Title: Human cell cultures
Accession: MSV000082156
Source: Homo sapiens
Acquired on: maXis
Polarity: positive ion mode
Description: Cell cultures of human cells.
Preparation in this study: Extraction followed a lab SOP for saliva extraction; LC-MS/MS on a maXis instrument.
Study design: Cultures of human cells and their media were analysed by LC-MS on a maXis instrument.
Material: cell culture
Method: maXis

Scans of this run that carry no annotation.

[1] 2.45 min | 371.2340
#Mass | norm. int.
89.061 | 37
133.087 | 55
134.091 | 8
160.097 | 3
177.113 | 38
178.118 | 5
221.136 | 12
222.151 | 2
239.153 | 3
265.161 | 6
283.171 | 7
327.207 | 10
334.942 | 2
371.229 | 100

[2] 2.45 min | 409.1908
#Mass | norm. int.
169.016 | 52
210.993 | 100
291.206 | 77
293.035 | 53
361.995 | 60
371.230 | 86

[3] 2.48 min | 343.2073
#Mass | norm. int.
123.122 | 30
199.035 | 27
202.111 | 100
227.178 | 41
239.145 | 26
243.150 | 36
254.985 | 6
258.072 | 30
283.162 | 33
287.082 | 30
323.255 | 29
341.209 | 23
341.269 | 63
343.212 | 36

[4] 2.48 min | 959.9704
#Mass | norm. int.
327.194 | 22
414.878 | 25
456.797 | 28
472.268 | 21
524.732 | 23
641.364 | 27
754.802 | 23
796.826 | 26
843.472 | 22
918.411 | 100
918.939 | 71
919.448 | 53
919.942 | 31
957.992 | 30

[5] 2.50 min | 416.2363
#Mass | norm. int.
130.048 | 49
134.940 | 31
145.045 | 37
176.092 | 22
202.111 | 36
216.126 | 100
238.118 | 25
251.117 | 43
311.041 | 32
313.212 | 28
314.153 | 29
363.891 | 32
401.034 | 29

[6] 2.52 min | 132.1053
#Mass | norm. int.
86.098 | 51
113.963 | 13
132.102 | 100

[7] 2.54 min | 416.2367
#Mass | norm. int.
89.054 | 28
133.085 | 44
177.117 | 66
202.110 | 55
203.108 | 21
216.120 | 100
265.161 | 28
318.006 | 27
327.213 | 28
334.984 | 23
373.046 | 19
377.038 | 19
414.267 | 22
414.479 | 27

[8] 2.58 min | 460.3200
#Mass | norm. int.
129.075 | 15
133.079 | 12
164.927 | 12
177.112 | 13
193.065 | 20
216.120 | 13
223.096 | 10
287.165 | 10
353.963 | 14
360.998 | 11
372.849 | 9
415.255 | 100
439.204 | 21
440.240 | 21

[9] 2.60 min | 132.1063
#Mass | norm. int.
109.524 | 19
114.050 | 16
132.105 | 100

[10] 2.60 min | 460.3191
#Mass | norm. int.
87.046 | 70
216.135 | 58
219.123 | 100
242.975 | 54
269.160 | 40
301.146 | 52
303.141 | 36
329.929 | 30
360.990 | 50
378.239 | 55
378.978 | 40
379.742 | 57
415.258 | 68
439.059 | 81

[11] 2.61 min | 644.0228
#Mass | norm. int.
287.032 | 7
322.971 | 13
341.981 | 6
347.201 | 12
359.157 | 8
378.996 | 7
445.262 | 13
448.107 | 6
478.321 | 6
488.089 | 8
534.019 | 9
608.113 | 5
610.136 | 6
644.014 | 100

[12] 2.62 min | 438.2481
#Mass | norm. int.
100.114 | 8
162.088 | 28
205.119 | 22
229.929 | 24
239.092 | 29
285.022 | 30
308.994 | 17
348.677 | 37
348.983 | 14
399.984 | 23
400.998 | 28
429.189 | 13
438.243 | 100

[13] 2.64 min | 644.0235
#Mass | norm. int.
233.113 | 13
250.045 | 18
259.094 | 13
269.073 | 14
310.108 | 12
340.972 | 18
361.963 | 15
399.910 | 12
400.011 | 15
448.889 | 12
463.046 | 13
509.002 | 20
618.357 | 13
644.019 | 100

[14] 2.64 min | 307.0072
#Mass | norm. int.
115.075 | 96
190.088 | 100
190.105 | 60
230.899 | 100
271.201 | 15
300.987 | 73

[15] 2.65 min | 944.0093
#Mass | norm. int.
170.061 | 100
177.101 | 91
375.006 | 62
393.961 | 77
465.120 | 59
472.270 | 77
529.292 | 79
530.471 | 80
586.944 | 67
662.065 | 58
748.476 | 67
824.956 | 75
881.980 | 59
940.457 | 88

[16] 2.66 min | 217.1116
#Mass | norm. int.
89.057 | 4
111.047 | 11
125.099 | 2
155.071 | 17
161.916 | 1
173.084 | 33
199.085 | 7
200.100 | 5
217.108 | 100

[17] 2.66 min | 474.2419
#Mass | norm. int.
89.061 | 4
133.088 | 20
134.092 | 4
175.041 | 4
177.112 | 8
216.123 | 8
217.121 | 4
221.139 | 5
309.188 | 5
313.190 | 5
341.973 | 4
371.216 | 4
459.280 | 100
460.290 | 15

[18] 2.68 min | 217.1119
#Mass | norm. int.
84.902 | 5
91.055 | 13
119.080 | 4
173.072 | 19
217.112 | 100

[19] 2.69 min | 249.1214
#Mass | norm. int.
161.068 | 14
167.109 | 12
173.118 | 13
183.081 | 23
227.113 | 23
233.066 | 14
241.070 | 14
249.118 | 100

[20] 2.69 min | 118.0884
#Mass | norm. int.
118.088 | 100

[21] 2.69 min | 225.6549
#Mass | norm. int.
96.088 | 17
109.079 | 28
112.076 | 60
118.092 | 18
123.085 | 22
127.085 | 32
130.084 | 18
142.091 | 23
147.114 | 18
160.098 | 100
205.121 | 17
206.968 | 22
209.077 | 15
215.097 | 15

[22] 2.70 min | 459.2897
#Mass | norm. int.
89.061 | 45
133.088 | 100
175.103 | 7
177.112 | 57
179.128 | 5
221.141 | 33
222.141 | 5
239.141 | 6
297.141 | 5
327.195 | 10
354.217 | 5
371.225 | 8
415.253 | 16
457.285 | 8

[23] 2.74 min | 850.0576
#Mass | norm. int.
173.996 | 14
228.955 | 11
235.974 | 11
297.937 | 10
337.940 | 10
375.046 | 10
394.284 | 9
410.961 | 13
411.956 | 9
541.987 | 12
685.548 | 9
693.988 | 10
789.992 | 10
807.999 | 100

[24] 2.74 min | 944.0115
#Mass | norm. int.
151.079 | 54
351.183 | 100
351.978 | 51
429.108 | 49
521.850 | 55
555.948 | 44
587.952 | 44
623.671 | 51
638.834 | 49
638.947 | 43
645.029 | 41
662.922 | 45
770.576 | 42
854.185 | 61

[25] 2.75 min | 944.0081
#Mass | norm. int.
282.988 | 20
464.102 | 13
472.263 | 14
517.109 | 13
538.236 | 12
542.335 | 10
624.027 | 11
644.015 | 9
648.656 | 10
743.755 | 10
776.760 | 16
817.942 | 10
910.433 | 17
943.994 | 100

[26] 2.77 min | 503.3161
#Mass | norm. int.
87.048 | 10
89.062 | 40
91.078 | 6
133.087 | 100
134.088 | 16
175.096 | 13
177.110 | 58
178.117 | 7
219.122 | 6
221.138 | 10
265.162 | 13
283.176 | 7
353.209 | 9
486.294 | 6

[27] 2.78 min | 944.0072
#Mass | norm. int.
231.107 | 61
295.041 | 74
295.142 | 66
322.190 | 64
346.180 | 73
418.177 | 65
421.058 | 75
475.222 | 58
488.997 | 67
532.482 | 68
557.566 | 85
718.146 | 68
748.616 | 65
822.409 | 100

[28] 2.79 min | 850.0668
#Mass | norm. int.
339.940 | 7
359.955 | 7
401.247 | 7
409.077 | 6
434.113 | 7
478.962 | 7
543.945 | 8
622.041 | 9
644.012 | 7
655.956 | 10
675.970 | 16
789.925 | 7
807.996 | 100
809.012 | 15

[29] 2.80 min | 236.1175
#Mass | norm. int.
111.083 | 10
118.903 | 10
159.065 | 100
163.108 | 11
219.030 | 14
236.114 | 20

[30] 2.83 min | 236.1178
#Mass | norm. int.
103.051 | 8
118.059 | 8
131.176 | 11
159.064 | 100
236.117 | 22

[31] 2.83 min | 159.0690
#Mass | norm. int.
89.938 | 31
99.044 | 57
101.066 | 36
131.049 | 64
141.085 | 7
141.963 | 100
143.021 | 8
153.996 | 45
156.105 | 45

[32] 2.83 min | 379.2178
#Mass | norm. int.
123.120 | 37
127.063 | 20
202.106 | 56
203.060 | 30
203.113 | 19
229.156 | 20
241.146 | 18
260.111 | 40
272.144 | 40
331.225 | 19
344.158 | 18
345.083 | 19
377.205 | 21
379.214 | 100

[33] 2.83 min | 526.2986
#Mass | norm. int.
106.050 | 100
207.882 | 87
232.942 | 76
240.150 | 45
301.227 | 42
308.887 | 16
309.163 | 49
366.118 | 71
393.982 | 88
441.677 | 72
469.325 | 59
500.496 | 76
520.930 | 72

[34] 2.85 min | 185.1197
#Mass | norm. int.
101.057 | 89
107.084 | 83
115.967 | 100
157.126 | 81
167.104 | 91

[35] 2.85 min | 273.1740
#Mass | norm. int.
125.038 | 11
179.179 | 8
191.932 | 8
209.030 | 8
223.033 | 7
239.167 | 11
255.162 | 10
273.172 | 100

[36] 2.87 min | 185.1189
#Mass | norm. int.
104.981 | 15
111.044 | 18
115.053 | 16
116.921 | 10
125.035 | 14
140.109 | 13
163.116 | 13
167.069 | 14
185.116 | 100

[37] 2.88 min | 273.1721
#Mass | norm. int.
87.045 | 14
89.057 | 20
100.050 | 11
109.119 | 14
133.087 | 32
155.106 | 25
157.083 | 19
177.111 | 28
197.097 | 10
199.163 | 12
203.106 | 12
211.077 | 17
254.974 | 14
273.168 | 100

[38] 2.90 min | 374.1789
#Mass | norm. int.
107.090 | 13
116.073 | 100
118.083 | 5
120.078 | 20
163.073 | 9
209.025 | 12
231.098 | 9
231.120 | 14
245.149 | 7
259.105 | 13
321.008 | 9
357.233 | 8
361.149 | 6
372.299 | 8

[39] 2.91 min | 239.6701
#Mass | norm. int.
96.080 | 56
99.070 | 40
108.083 | 26
109.097 | 28
112.079 | 26
113.081 | 31
128.104 | 30
139.124 | 100
142.092 | 28
145.103 | 31
157.134 | 74
160.096 | 75
161.105 | 48
181.082 | 33

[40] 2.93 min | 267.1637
#Mass | norm. int.
108.070 | 76
137.093 | 93
152.035 | 100
197.172 | 20
207.095 | 79
209.188 | 66
245.043 | 57
249.152 | 80
265.178 | 68

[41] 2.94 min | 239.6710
#Mass | norm. int.
97.100 | 23
111.089 | 20
118.089 | 59
126.093 | 30
139.119 | 22
141.110 | 26
142.087 | 50
157.134 | 100
158.137 | 21
160.103 | 32
161.093 | 26
173.078 | 19
193.931 | 27
206.120 | 26

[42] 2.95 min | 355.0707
#Mass | norm. int.
83.084 | 19
159.062 | 16
197.065 | 17
202.112 | 20
216.125 | 35
255.089 | 22
272.078 | 13
287.104 | 15
292.065 | 27
331.215 | 21
333.122 | 19
352.953 | 13
353.012 | 16
355.072 | 100

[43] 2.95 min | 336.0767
#Mass | norm. int.
101.065 | 40
125.041 | 49
169.090 | 43
217.006 | 23
254.097 | 100
255.097 | 70
256.114 | 77
257.106 | 34
270.083 | 74
277.217 | 31
315.939 | 25
334.217 | 27

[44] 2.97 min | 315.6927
#Mass | norm. int.
89.060 | 65
105.040 | 53
115.074 | 73
135.102 | 77
149.053 | 55
150.064 | 62
166.090 | 73
189.032 | 56
217.110 | 88
223.080 | 63
234.080 | 56
287.150 | 53
293.161 | 100
307.176 | 90

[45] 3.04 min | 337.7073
#Mass | norm. int.
89.060 | 100
143.099 | 66
144.076 | 54
156.029 | 31
199.124 | 46
202.096 | 30
209.146 | 26
217.101 | 48
227.089 | 42
256.125 | 38
265.148 | 44
315.159 | 40
327.719 | 39
329.682 | 79

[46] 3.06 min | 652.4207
#Mass | norm. int.
133.086 | 26
189.094 | 9
221.152 | 7
239.099 | 11
266.053 | 8
284.162 | 9
357.230 | 7
386.830 | 8
387.833 | 8
464.306 | 9
593.391 | 8
635.378 | 26
649.335 | 7
652.416 | 100

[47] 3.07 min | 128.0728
#Mass | norm. int.
81.074 | 32
83.049 | 35
100.025 | 32
110.006 | 5
111.117 | 44
128.073 | 100

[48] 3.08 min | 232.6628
#Mass | norm. int.
98.059 | 21
108.087 | 20
114.092 | 37
123.061 | 28
125.124 | 22
143.122 | 100
157.085 | 21
160.096 | 27
162.103 | 22
163.107 | 74
188.051 | 21
198.123 | 21
205.118 | 19
216.066 | 21

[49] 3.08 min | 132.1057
#Mass | norm. int.
86.100 | 47
113.969 | 6
132.103 | 100

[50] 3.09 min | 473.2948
#Mass | norm. int.
97.061 | 21
177.105 | 20
191.092 | 20
202.113 | 26
242.209 | 20
255.091 | 28
274.101 | 20
326.195 | 43
355.062 | 30
373.194 | 100
374.199 | 25
427.271 | 27
447.080 | 19
471.022 | 19

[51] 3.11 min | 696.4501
#Mass | norm. int.
133.087 | 81
175.100 | 23
175.118 | 41
271.191 | 22
291.093 | 22
304.099 | 24
347.062 | 26
349.971 | 26
353.217 | 22
412.026 | 23
541.393 | 31
622.020 | 100
679.408 | 78
681.435 | 25

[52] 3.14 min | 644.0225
#Mass | norm. int.
385.232 | 74
393.008 | 61
401.099 | 61
435.664 | 66
464.948 | 51
487.221 | 100
500.183 | 69
501.041 | 67
509.018 | 77
553.102 | 55
572.224 | 53
578.880 | 60
641.077 | 50
642.266 | 74

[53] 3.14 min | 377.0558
#Mass | norm. int.
111.046 | 74
117.996 | 54
123.119 | 78
148.940 | 63
193.114 | 100
205.114 | 34
214.117 | 52
217.138 | 38
249.087 | 88
277.133 | 62
284.187 | 70
320.975 | 49
339.156 | 77
347.237 | 47

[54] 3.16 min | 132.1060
#Mass | norm. int.
113.963 | 100
114.966 | 25

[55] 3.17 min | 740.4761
#Mass | norm. int.
87.047 | 44
177.116 | 25
353.154 | 28
381.197 | 24
464.306 | 25
485.130 | 24
486.067 | 37
490.824 | 22
497.916 | 25
502.703 | 38
540.039 | 24
549.840 | 27
606.960 | 42
740.478 | 100

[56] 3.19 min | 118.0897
#Mass | norm. int.
118.067 | 23
118.090 | 100

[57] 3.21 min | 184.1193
#Mass | norm. int.
83.053 | 25
86.056 | 25
96.091 | 33
119.091 | 31
132.088 | 31
141.960 | 31
143.088 | 27
160.974 | 28
161.101 | 56
161.963 | 24
165.084 | 25
167.013 | 26
179.113 | 32
184.119 | 100

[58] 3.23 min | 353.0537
#Mass | norm. int.
117.091 | 29
124.117 | 22
231.092 | 21
258.947 | 26
261.085 | 32
271.078 | 100
272.081 | 87
273.103 | 38
274.085 | 18
287.070 | 19
293.166 | 19
293.186 | 24
295.170 | 25
297.166 | 22

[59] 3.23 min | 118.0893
#Mass | norm. int.
86.708 | 3
118.089 | 100

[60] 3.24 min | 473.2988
#Mass | norm. int.
203.104 | 54
215.059 | 100
256.003 | 28
275.813 | 49
326.202 | 44
351.078 | 47
363.940 | 38
426.270 | 87
440.232 | 48
440.993 | 83
471.231 | 45

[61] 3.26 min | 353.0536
#Mass | norm. int.
101.059 | 7
195.099 | 10
203.110 | 13
213.969 | 5
217.058 | 11
261.020 | 6
261.075 | 13
271.088 | 11
272.080 | 24
281.013 | 12
289.087 | 8
289.124 | 6
291.098 | 7
353.052 | 100

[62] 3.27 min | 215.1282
#Mass | norm. int.
97.067 | 68
104.071 | 66
123.078 | 61
180.011 | 75
197.125 | 100
197.166 | 14
198.198 | 89

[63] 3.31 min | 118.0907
#Mass | norm. int.
100.041 | 27
118.092 | 100

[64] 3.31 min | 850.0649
#Mass | norm. int.
226.114 | 10
274.089 | 13
309.981 | 11
328.953 | 10
373.178 | 12
506.820 | 12
562.016 | 10
563.957 | 11
675.971 | 16
807.998 | 100
808.998 | 19
809.040 | 23
823.137 | 10
847.459 | 9

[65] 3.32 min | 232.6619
#Mass | norm. int.
82.067 | 24
125.113 | 33
126.093 | 28
126.112 | 54
143.118 | 100
144.118 | 24
160.104 | 48
163.113 | 23
182.127 | 28
186.125 | 38
197.151 | 30
207.021 | 25
231.093 | 31
231.137 | 22

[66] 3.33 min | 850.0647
#Mass | norm. int.
193.010 | 13
230.937 | 15
276.973 | 12
292.106 | 13
314.973 | 15
351.194 | 13
391.933 | 14
451.946 | 20
523.964 | 13
807.999 | 100
808.992 | 26
809.044 | 12
814.938 | 15
850.052 | 42

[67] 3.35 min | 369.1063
#Mass | norm. int.
128.071 | 82
137.061 | 51
168.033 | 45
169.197 | 53
193.935 | 43
253.011 | 55
261.018 | 99
268.157 | 58
271.118 | 100
273.091 | 70
287.107 | 54
348.012 | 57
351.056 | 49
367.191 | 63

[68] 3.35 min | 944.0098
#Mass | norm. int.
250.029 | 31
319.975 | 38
325.148 | 43
327.191 | 31
353.029 | 34
425.113 | 39
487.053 | 41
487.660 | 38
523.894 | 47
626.948 | 33
644.007 | 100
670.370 | 31
764.047 | 32
912.504 | 34

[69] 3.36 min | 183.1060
#Mass | norm. int.
88.933 | 31
97.966 | 24
113.968 | 18
141.960 | 37
159.969 | 100
161.100 | 28
183.103 | 57

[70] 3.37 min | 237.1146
#Mass | norm. int.
125.033 | 100
157.133 | 94
200.952 | 100

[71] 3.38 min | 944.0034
#Mass | norm. int.
271.109 | 14
312.264 | 16
324.111 | 9
393.852 | 11
408.851 | 9
412.304 | 12
426.107 | 12
450.249 | 12
465.834 | 9
548.865 | 12
599.883 | 11
802.020 | 9
896.322 | 9
943.996 | 100

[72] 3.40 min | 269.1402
#Mass | norm. int.
97.066 | 33
118.058 | 15
141.134 | 100
145.046 | 65
146.015 | 61
147.115 | 50
221.103 | 50
237.930 | 45
251.155 | 57
251.190 | 54
252.107 | 88

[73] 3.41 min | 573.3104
#Mass | norm. int.
187.039 | 29
202.105 | 42
203.113 | 20
219.105 | 22
238.953 | 19
344.941 | 18
360.783 | 23
373.190 | 37
374.193 | 20
387.942 | 20
413.959 | 22
444.999 | 34
472.930 | 21
573.313 | 100

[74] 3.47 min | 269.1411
#Mass | norm. int.
191.109 | 100
222.089 | 68
227.126 | 67
248.085 | 80
251.158 | 45
255.052 | 70

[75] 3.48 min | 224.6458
#Mass | norm. int.
110.062 | 29
129.093 | 24
160.099 | 100
162.111 | 33
164.111 | 25
173.091 | 31
174.024 | 23
179.098 | 24
190.166 | 23

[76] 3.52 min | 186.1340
#Mass | norm. int.
109.105 | 19
127.094 | 12
135.086 | 14
141.001 | 24
145.103 | 20
145.955 | 14
149.136 | 25
163.117 | 100
171.149 | 18

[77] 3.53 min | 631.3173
#Mass | norm. int.
171.120 | 30
260.107 | 100
261.123 | 49
269.066 | 29
281.048 | 16
287.125 | 17
362.993 | 16
421.976 | 19
454.837 | 24
462.755 | 26
497.098 | 24
571.036 | 17
629.270 | 26
631.314 | 82

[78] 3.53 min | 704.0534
#Mass | norm. int.
221.039 | 31
269.953 | 25
311.138 | 26
408.982 | 29
409.894 | 30
492.946 | 27
554.647 | 28
575.308 | 26
584.224 | 28
609.972 | 33
644.003 | 100
645.000 | 35
648.373 | 30
688.872 | 26

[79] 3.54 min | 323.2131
#Mass | norm. int.
99.046 | 100
100.049 | 17
117.092 | 94
137.070 | 10
189.109 | 16
231.197 | 8
233.130 | 17
237.147 | 8
251.154 | 10
282.173 | 8
285.967 | 11
288.059 | 9
301.910 | 10
302.053 | 11

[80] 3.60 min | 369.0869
#Mass | norm. int.
182.073 | 18
197.066 | 20
227.076 | 16
233.179 | 19
239.089 | 22
248.781 | 18
255.079 | 20
261.020 | 100
263.022 | 23
275.037 | 35
287.106 | 36
303.178 | 26
334.096 | 16
351.062 | 29

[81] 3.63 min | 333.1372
#Mass | norm. int.
126.066 | 3
213.075 | 24
213.108 | 3
214.079 | 3
295.109 | 3
314.194 | 5
333.133 | 100

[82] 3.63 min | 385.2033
#Mass | norm. int.
175.228 | 4
265.160 | 13
307.192 | 14
367.170 | 6
367.256 | 5
369.229 | 7
383.249 | 10
385.198 | 100

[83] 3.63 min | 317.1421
#Mass | norm. int.
181.081 | 100
205.091 | 56
252.999 | 56
293.015 | 22
297.100 | 34
299.189 | 20

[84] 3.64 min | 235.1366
#Mass | norm. int.
101.063 | 100

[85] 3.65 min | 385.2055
#Mass | norm. int.
99.052 | 32
175.140 | 32
195.145 | 37
202.109 | 34
288.850 | 24
307.190 | 27
321.078 | 29
351.123 | 21
365.024 | 22
365.870 | 31
367.256 | 21
383.207 | 31
385.201 | 100

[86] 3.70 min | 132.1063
#Mass | norm. int.
86.101 | 36
112.021 | 6
113.965 | 18
132.103 | 100

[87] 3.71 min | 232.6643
#Mass | norm. int.
142.082 | 8
143.119 | 100
163.108 | 11
171.126 | 5
187.105 | 28
231.135 | 17

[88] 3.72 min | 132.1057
#Mass | norm. int.
86.101 | 32
87.106 | 28
113.961 | 14
114.093 | 10
130.161 | 14
132.103 | 100

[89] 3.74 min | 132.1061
#Mass | norm. int.
86.097 | 100
101.025 | 11
108.042 | 16
113.958 | 9
132.104 | 84

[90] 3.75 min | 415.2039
#Mass | norm. int.
115.068 | 86
164.117 | 32
164.921 | 61
195.062 | 85
213.999 | 45
261.099 | 62
281.993 | 47
282.985 | 77
286.915 | 44
327.141 | 70
381.966 | 50
395.003 | 100
395.054 | 29
412.837 | 40

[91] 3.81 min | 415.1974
#Mass | norm. int.
105.067 | 17
156.103 | 19
211.085 | 10
227.034 | 7
269.129 | 16
279.085 | 8
279.162 | 13
318.991 | 9
325.236 | 14
327.025 | 17
349.200 | 14
378.912 | 10
402.208 | 11
415.193 | 100
